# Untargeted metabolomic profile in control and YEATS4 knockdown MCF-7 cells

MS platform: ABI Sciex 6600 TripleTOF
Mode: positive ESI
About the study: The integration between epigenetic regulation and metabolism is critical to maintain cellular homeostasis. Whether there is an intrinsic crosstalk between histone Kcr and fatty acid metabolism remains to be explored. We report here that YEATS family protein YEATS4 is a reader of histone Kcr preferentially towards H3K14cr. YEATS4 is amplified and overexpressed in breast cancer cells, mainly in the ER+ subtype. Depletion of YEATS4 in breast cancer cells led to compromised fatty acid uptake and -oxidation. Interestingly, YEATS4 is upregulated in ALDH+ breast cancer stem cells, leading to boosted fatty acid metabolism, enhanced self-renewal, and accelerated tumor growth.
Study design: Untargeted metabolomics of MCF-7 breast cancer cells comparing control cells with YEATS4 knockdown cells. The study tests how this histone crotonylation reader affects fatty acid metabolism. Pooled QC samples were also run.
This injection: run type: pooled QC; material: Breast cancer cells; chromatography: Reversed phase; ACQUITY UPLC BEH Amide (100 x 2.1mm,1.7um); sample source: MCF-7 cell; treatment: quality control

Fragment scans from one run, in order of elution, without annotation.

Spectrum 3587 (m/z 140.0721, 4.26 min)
(98.978,100%),(54.987,73%),(58.067,59%),(71.954,30%),(56.966,12%),(59.072,5%),(118.092,4%)

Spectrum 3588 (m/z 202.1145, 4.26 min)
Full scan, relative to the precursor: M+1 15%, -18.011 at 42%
(156.043,100%),(119.075,60%),(118.068,47%),(98.979,22%),(73.029,13%),(91.059,13%),(100.972,13%),(102.967,13%),(54.985,10%),(98.024,10%),(113.062,10%),(43.021,7%),(57.073,7%),(70.032,7%),(71.956,7%),(95.048,7%),(99.980,7%),(115.019,7%),(124.080,7%),(131.086,7%)

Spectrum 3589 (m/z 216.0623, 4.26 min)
(98.977,100%),(172.071,16%),(58.067,11%),(118.091,11%),(86.099,9%),(113.005,9%),(142.020,9%),(156.045,9%),(216.062,9%),(84.002,6%),(84.997,6%),(95.048,6%),(99.097,6%),(100.077,6%),(119.073,6%),(157.045,6%)

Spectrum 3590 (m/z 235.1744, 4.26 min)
(118.089,100%),(170.057,7%),(56.968,4%),(58.068,4%),(104.108,4%)

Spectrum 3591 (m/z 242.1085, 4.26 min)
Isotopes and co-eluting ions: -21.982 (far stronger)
(98.977,100%),(99.982,34%),(118.085,16%),(56.966,13%),(86.097,13%),(111.004,9%),(112.039,9%),(141.050,9%),(82.999,6%),(153.055,6%)

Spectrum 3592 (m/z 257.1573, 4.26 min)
(98.978,100%),(140.072,74%),(96.083,11%),(216.064,11%),(86.101,7%),(172.069,7%),(74.098,6%),(154.942,6%),(84.997,4%),(99.982,4%),(116.991,4%),(170.095,4%)

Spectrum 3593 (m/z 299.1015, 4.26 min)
(258.077,100%),(128.005,99%),(200.067,81%),(210.052,25%),(240.066,21%),(156.002,19%),(137.989,11%),(98.978,10%),(276.086,8%),(183.999,6%),(146.015,5%),(186.051,5%),(218.075,5%),(228.059,5%)

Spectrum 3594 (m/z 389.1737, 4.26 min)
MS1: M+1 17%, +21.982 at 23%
(258.073,100%),(200.063,12%),(128.005,8%),(240.064,8%),(276.088,5%)

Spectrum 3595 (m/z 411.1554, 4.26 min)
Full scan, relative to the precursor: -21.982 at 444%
(258.068,100%),(411.152,74%),(329.055,74%),(363.127,59%),(280.058,51%),(281.091,51%),(312.070,41%),(328.049,41%),(262.046,31%),(337.085,31%),(393.136,31%),(104.105,20%),(128.007,20%),(240.059,20%),(276.079,20%),(346.054,20%),(43.022,10%),(86.097,10%),(149.028,10%),(163.137,10%),(177.983,10%),(189.012,10%),(190.044,10%),(192.000,10%),(198.967,10%),(204.050,10%),(208.840,10%),(210.050,10%)

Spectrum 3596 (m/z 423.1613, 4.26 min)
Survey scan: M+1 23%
(258.077,100%),(200.065,14%),(337.119,11%),(128.007,7%),(210.056,7%),(230.082,7%),(240.075,7%),(243.050,7%),(276.093,7%),(329.137,7%),(336.111,7%)

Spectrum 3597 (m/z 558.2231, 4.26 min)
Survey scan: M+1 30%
(427.122,100%),(558.218,8%),(445.133,6%)

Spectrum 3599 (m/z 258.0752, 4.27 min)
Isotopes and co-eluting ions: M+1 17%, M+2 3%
(98.978,100%),(128.005,65%),(156.004,7%),(200.067,7%),(116.988,5%),(184.001,5%),(210.058,5%)

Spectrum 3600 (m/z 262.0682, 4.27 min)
(98.977,100%),(128.008,49%),(102.971,33%),(204.040,33%),(210.046,33%),(58.064,16%),(100.978,16%),(104.108,16%),(105.113,16%),(127.066,16%),(132.005,16%),(137.986,16%),(141.043,16%),(142.040,16%),(170.053,16%),(196.032,16%),(199.914,16%),(214.040,16%),(219.116,16%),(251.752,16%),(179.063,14%),(182.814,14%),(183.171,14%),(183.904,14%),(186.083,14%),(189.037,14%),(190.016,14%),(191.898,14%)

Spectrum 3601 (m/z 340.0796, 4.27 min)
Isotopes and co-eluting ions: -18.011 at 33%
(257.971,100%),(280.053,65%),(250.047,56%),(256.972,56%),(258.080,45%),(86.098,34%),(98.977,34%),(132.103,34%),(240.995,34%),(120.085,22%),(177.982,22%),(200.071,22%),(204.038,22%),(222.046,22%),(223.987,22%),(232.038,22%),(262.052,22%),(292.070,22%),(41.029,11%),(90.061,11%),(99.982,11%),(104.118,11%),(111.015,11%),(128.000,11%),(137.999,11%),(168.003,11%),(195.987,11%),(209.997,11%)

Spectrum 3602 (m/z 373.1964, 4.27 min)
(184.085,100%),(242.098,78%),(243.131,22%),(325.179,13%),(332.039,13%),(355.175,13%),(112.063,9%),(194.075,9%),(198.985,9%),(202.093,9%),(218.955,9%),(253.110,9%),(256.983,9%),(260.106,9%),(308.103,9%),(313.083,9%),(95.039,4%),(104.111,4%),(152.054,4%),(154.939,4%),(175.020,4%),(186.125,4%),(199.987,4%),(214.969,4%),(224.088,4%),(226.013,4%),(232.036,4%),(241.010,4%)

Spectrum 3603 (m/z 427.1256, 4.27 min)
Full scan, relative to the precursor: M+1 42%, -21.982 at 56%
(328.064,100%),(104.110,58%),(242.098,39%),(260.118,39%),(367.163,39%),(397.114,39%),(105.103,19%),(144.898,19%),(184.078,19%),(199.991,19%),(204.020,19%),(214.971,19%),(218.949,19%),(234.787,19%),(262.066,19%),(285.997,19%),(287.129,19%),(308.959,19%),(324.060,19%),(325.060,19%),(326.023,19%),(341.120,19%),(346.057,19%),(350.052,19%),(362.177,19%),(367.058,19%),(369.102,19%),(373.196,19%)

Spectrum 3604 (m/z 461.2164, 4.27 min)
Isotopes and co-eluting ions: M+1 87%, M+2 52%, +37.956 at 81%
(242.108,100%),(313.121,50%),(331.151,50%),(341.081,50%),(357.116,50%),(383.152,50%),(399.136,50%),(403.116,50%),(425.202,50%),(427.122,50%),(443.214,50%),(146.068,25%),(165.115,25%),(175.123,25%),(253.204,25%),(254.009,25%),(257.919,25%),(262.062,25%),(307.994,25%),(323.134,25%),(324.705,25%),(328.059,25%),(330.083,25%),(338.018,25%),(339.104,25%),(340.049,25%),(360.035,25%),(365.004,25%)

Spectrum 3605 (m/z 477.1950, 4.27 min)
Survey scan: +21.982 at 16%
(258.075,100%),(477.188,86%),(459.178,29%),(417.126,19%),(347.124,13%),(388.144,9%),(329.116,6%),(411.152,6%),(429.172,6%),(441.175,6%)

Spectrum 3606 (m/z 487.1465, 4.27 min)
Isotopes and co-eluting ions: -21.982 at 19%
(427.122,100%),(356.049,16%),(258.080,10%),(477.197,10%),(325.047,7%),(326.084,7%),(356.651,7%),(367.172,7%),(379.105,7%),(409.108,7%),(434.473,7%)

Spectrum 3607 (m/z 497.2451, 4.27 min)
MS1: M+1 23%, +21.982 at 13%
(120.083,100%),(461.228,61%),(479.229,61%),(185.101,46%),(221.132,46%),(249.130,46%),(256.970,46%),(259.115,46%),(350.181,46%),(414.973,46%),(190.938,31%),(203.122,31%),(213.093,31%),(277.124,31%),(332.178,31%),(337.127,31%),(360.169,31%),(378.175,31%),(427.117,31%),(437.099,31%),(487.196,31%),(45.919,15%),(65.922,15%),(74.063,15%),(112.040,15%),(150.983,15%),(229.091,15%),(231.117,15%)

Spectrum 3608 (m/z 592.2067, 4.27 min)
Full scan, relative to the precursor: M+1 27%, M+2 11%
(461.104,100%),(592.214,22%),(427.128,19%),(479.115,11%),(256.970,8%),(277.140,8%),(444.102,8%)

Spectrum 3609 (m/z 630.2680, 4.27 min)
(499.165,100%),(461.104,24%),(568.190,12%),(630.262,12%),(140.075,6%),(182.846,6%),(262.296,6%),(323.031,6%),(337.382,6%),(346.820,6%),(427.122,6%),(435.807,6%),(448.136,6%),(471.336,6%),(478.319,6%),(481.153,6%),(510.180,6%),(511.196,6%),(522.304,6%),(537.105,6%),(538.588,6%),(570.128,6%),(586.189,6%),(609.146,6%),(612.118,6%),(71.084,5%),(489.681,5%),(489.942,5%)

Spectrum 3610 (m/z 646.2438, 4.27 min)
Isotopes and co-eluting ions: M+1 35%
(515.137,100%),(140.075,8%),(344.015,8%),(499.168,8%),(586.216,8%)

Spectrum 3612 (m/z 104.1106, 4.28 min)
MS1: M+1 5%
(60.083,100%),(58.067,71%),(44.051,38%),(45.037,29%),(104.110,10%),(59.075,6%)

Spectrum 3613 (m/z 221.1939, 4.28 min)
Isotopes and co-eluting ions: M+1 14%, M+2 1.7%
(104.110,100%),(60.082,5%)

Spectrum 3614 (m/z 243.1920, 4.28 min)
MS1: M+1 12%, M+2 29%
(104.110,100%)

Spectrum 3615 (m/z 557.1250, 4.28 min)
(104.111,100%),(557.133,42%),(60.084,7%),(328.044,7%),(456.036,7%),(399.124,5%),(414.956,5%)

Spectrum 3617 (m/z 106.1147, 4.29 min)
(60.083,100%),(58.068,81%),(44.050,34%),(45.059,34%),(47.040,34%),(59.069,34%),(61.085,34%),(46.042,23%),(91.058,23%),(106.117,23%),(41.042,11%),(44.901,11%),(57.071,11%),(61.895,11%),(62.091,11%),(64.928,11%),(66.969,11%),(71.935,11%),(78.046,11%),(51.024,10%),(59.900,10%),(60.903,10%),(63.918,10%),(68.014,10%),(71.073,10%),(73.028,10%),(75.945,10%),(77.107,10%)

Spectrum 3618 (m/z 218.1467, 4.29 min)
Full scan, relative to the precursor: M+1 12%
(85.031,100%),(60.081,5%)

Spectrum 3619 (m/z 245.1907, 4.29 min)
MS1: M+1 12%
(104.110,100%),(85.031,7%)

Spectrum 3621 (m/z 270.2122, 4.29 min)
(104.110,100%)

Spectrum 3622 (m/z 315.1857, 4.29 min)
(104.110,100%),(256.984,6%),(98.978,6%)

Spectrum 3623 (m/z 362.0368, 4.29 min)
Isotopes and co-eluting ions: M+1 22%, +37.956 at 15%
(214.962,100%),(98.977,48%),(302.155,44%),(260.968,38%),(104.111,35%),(269.972,30%),(270.977,30%),(304.176,30%),(362.035,30%),(170.060,24%),(171.059,18%),(172.955,18%),(230.073,18%),(231.087,18%),(232.968,18%),(320.168,18%),(86.098,12%),(99.982,12%),(105.112,12%),(143.060,12%),(153.022,12%),(154.932,12%),(188.073,12%),(196.950,12%),(223.969,12%),(242.001,12%),(242.953,12%),(244.063,12%)

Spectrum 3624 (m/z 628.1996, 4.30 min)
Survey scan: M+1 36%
(628.203,100%),(486.049,12%),(278.804,8%),(302.162,8%),(470.089,8%),(479.232,8%),(568.050,8%),(568.214,8%),(143.942,4%),(150.012,4%),(172.114,4%),(174.855,4%),(176.065,4%),(260.943,4%),(268.015,4%),(271.125,4%),(274.759,4%),(287.737,4%),(295.974,4%),(304.142,4%),(319.118,4%),(328.044,4%),(332.104,4%),(336.817,4%),(337.829,4%),(362.033,4%),(367.129,4%),(378.184,4%)

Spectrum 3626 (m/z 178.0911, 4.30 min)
(178.090,100%),(132.085,34%),(119.096,19%),(160.087,15%),(88.024,10%),(118.085,10%),(85.086,5%),(94.062,5%),(104.054,5%),(105.077,5%),(106.071,5%),(131.874,5%),(134.107,5%),(135.074,5%),(136.171,5%),(43.929,4%),(48.899,4%),(49.968,4%),(55.965,4%),(56.927,4%),(58.997,4%),(59.895,4%),(61.014,4%),(62.004,4%),(64.024,4%),(67.057,4%),(68.930,4%),(69.042,4%)

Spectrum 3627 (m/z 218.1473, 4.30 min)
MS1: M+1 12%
(85.031,100%)

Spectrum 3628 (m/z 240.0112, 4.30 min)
(85.031,100%)

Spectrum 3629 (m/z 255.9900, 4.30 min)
(170.055,100%),(98.978,98%),(56.967,76%),(86.098,76%),(196.950,76%),(154.937,61%),(214.958,61%),(60.958,45%),(84.000,45%),(140.918,45%),(169.094,45%),(179.059,45%),(54.986,30%),(83.002,30%),(87.105,30%),(112.015,30%),(127.007,30%),(140.040,30%),(147.053,30%),(152.049,30%),(191.965,30%),(215.103,30%),(216.984,30%),(124.020,15%),(125.033,15%),(126.087,15%),(128.039,15%),(138.963,15%)

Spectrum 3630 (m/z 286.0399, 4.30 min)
(204.038,100%),(67.983,75%),(86.099,75%),(154.935,75%),(184.952,75%),(56.966,60%),(98.977,60%),(147.013,60%),(156.957,60%),(170.051,60%),(119.073,45%),(172.955,45%),(174.033,45%),(176.044,45%),(186.029,45%),(112.924,30%),(115.961,30%),(140.918,30%),(160.992,30%),(172.014,30%),(241.012,30%),(268.033,30%),(72.960,15%),(84.939,15%),(111.087,15%),(132.111,15%),(138.958,15%),(146.047,15%)

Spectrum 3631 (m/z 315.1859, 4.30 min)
(104.108,100%),(98.978,8%),(60.084,4%)

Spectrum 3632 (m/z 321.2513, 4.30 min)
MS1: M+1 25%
(104.108,100%)

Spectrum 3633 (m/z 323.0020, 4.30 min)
(240.997,100%),(98.977,47%),(104.108,15%),(259.002,5%)

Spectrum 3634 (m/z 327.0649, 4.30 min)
(98.985,100%),(286.037,65%),(240.999,52%),(156.969,39%),(200.974,39%),(86.098,26%),(120.082,26%),(135.002,26%),(170.053,26%),(172.953,26%),(184.952,26%),(226.015,26%),(233.046,26%),(244.993,26%),(259.011,26%),(268.026,26%),(286.171,26%),(56.974,13%),(67.975,13%),(87.102,13%),(92.989,13%),(124.013,13%),(154.928,13%),(168.056,13%),(176.003,13%),(195.936,13%),(198.989,13%),(208.034,13%)

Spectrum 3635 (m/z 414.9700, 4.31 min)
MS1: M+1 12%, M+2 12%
(256.974,100%),(270.055,23%),(314.074,19%),(274.987,14%),(312.077,14%),(98.981,9%),(243.043,9%),(245.030,9%),(329.137,9%),(357.127,9%),(372.954,9%),(75.935,5%),(79.063,5%),(85.105,5%),(119.138,5%),(126.972,5%),(170.053,5%),(196.942,5%),(213.983,5%),(217.927,5%),(228.284,5%),(236.846,5%),(244.032,5%),(249.996,5%),(252.042,5%),(256.151,5%),(268.047,5%),(270.993,5%)

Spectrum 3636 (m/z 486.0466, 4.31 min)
(328.049,100%),(486.046,33%),(256.974,27%),(346.051,10%),(214.967,7%),(312.939,7%),(330.955,7%),(355.114,7%),(360.137,7%),(372.968,7%),(382.077,7%),(383.188,7%),(384.956,7%),(385.154,7%),(442.173,7%)

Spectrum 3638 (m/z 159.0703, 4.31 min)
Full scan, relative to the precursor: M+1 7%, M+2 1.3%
(98.979,100%),(54.987,31%),(71.954,10%),(117.065,10%),(130.069,7%),(132.090,7%),(56.965,5%),(104.055,5%),(115.056,5%),(142.077,5%)

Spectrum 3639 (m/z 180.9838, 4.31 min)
(98.978,100%),(54.987,6%)

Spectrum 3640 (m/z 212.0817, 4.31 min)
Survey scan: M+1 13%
(212.083,100%),(167.082,29%),(98.978,24%),(166.078,11%),(197.059,7%),(126.040,6%),(170.036,6%),(168.089,4%),(82.067,3%),(171.039,2%),(54.987,2%),(71.952,1%)

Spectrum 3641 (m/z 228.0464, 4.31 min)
(212.081,100%),(167.081,23%),(56.966,15%),(98.978,15%),(166.074,15%),(197.055,15%),(67.959,7%),(86.099,7%),(124.942,7%),(140.040,7%),(145.930,7%)

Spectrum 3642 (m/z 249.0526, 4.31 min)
(98.977,100%),(56.969,36%),(106.971,36%),(54.986,18%),(56.051,18%),(71.977,18%),(86.093,18%),(100.029,18%),(101.006,18%),(107.898,18%),(112.011,18%),(120.088,18%),(120.944,18%),(121.082,18%),(136.887,18%),(139.057,18%),(147.962,18%),(156.036,18%),(159.082,18%),(170.062,18%),(175.033,18%),(176.121,18%),(177.940,18%),(180.884,18%),(181.939,18%),(184.950,18%),(203.088,18%),(210.021,18%)

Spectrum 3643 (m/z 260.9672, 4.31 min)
(98.978,100%),(102.970,26%),(99.982,16%),(104.108,16%),(56.968,10%),(101.007,10%),(111.007,10%),(176.943,10%),(40.919,5%),(47.926,5%),(72.084,5%),(82.990,5%),(110.109,5%),(113.012,5%),(115.888,5%),(119.989,5%),(138.025,5%),(139.984,5%),(141.043,5%),(144.947,5%),(146.006,5%),(147.950,5%),(149.010,5%),(155.035,5%),(156.009,5%),(158.035,5%),(161.104,5%),(176.026,5%)
